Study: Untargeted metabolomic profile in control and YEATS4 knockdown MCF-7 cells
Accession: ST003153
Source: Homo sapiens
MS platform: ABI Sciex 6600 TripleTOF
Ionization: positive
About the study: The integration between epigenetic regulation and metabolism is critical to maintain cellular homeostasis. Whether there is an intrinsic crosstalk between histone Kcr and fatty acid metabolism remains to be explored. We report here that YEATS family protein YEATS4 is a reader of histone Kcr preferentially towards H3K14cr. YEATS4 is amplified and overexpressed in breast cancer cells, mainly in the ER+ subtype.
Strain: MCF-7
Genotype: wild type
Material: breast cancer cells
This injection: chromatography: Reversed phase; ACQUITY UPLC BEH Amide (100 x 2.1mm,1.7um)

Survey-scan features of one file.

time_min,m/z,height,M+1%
7.56,264.057,6.9e3,-
7.56,625.032,2.1e3,-
7.56,1161.125,2.0e3,-
7.56,518.274,1.4e3,-
7.57,803.140,2.3e3,-
7.57,1151.915,1.8e3,-
7.57,787.125,1.6e3,-
7.58,335.075,4.8e3,-
7.58,947.217,2.8e3,-
7.58,633.106,2.3e3,-
7.58,372.333,1.6e3,-
7.58,808.107,1.4e3,-
7.58,226.657,1.2e3,-
7.58,469.167,1.2e3,-
7.59,183.524,1.1e4,-
7.59,587.244,4.5e3,-
7.59,339.120,3.6e3,-
7.59,610.207,1.8e3,-
7.59,177.964,1.3e3,-
7.59,685.222,1.3e3,-
7.59,533.167,1.3e3,-
7.60,338.088,5.0e3,-
7.60,710.222,4.9e3,-
7.60,240.059,4.7e3,-
7.60,543.122,3.7e3,-
7.60,505.162,3.1e3,-
7.60,518.152,1.7e3,-
7.60,327.021,1.6e3,-
7.60,266.072,1.5e3,-
7.60,62.965,1.4e3,-
7.61,222.037,6.7e3,-
7.61,349.087,3.6e3,-
7.61,395.088,2.6e3,-
7.61,795.224,2.4e3,-
7.61,634.132,2.3e3,-
7.61,250.999,1.8e3,-
7.61,347.089,1.7e3,-
7.61,470.171,1.3e3,-
7.61,759.262,1.3e3,-
7.62,283.055,2.2e3,-
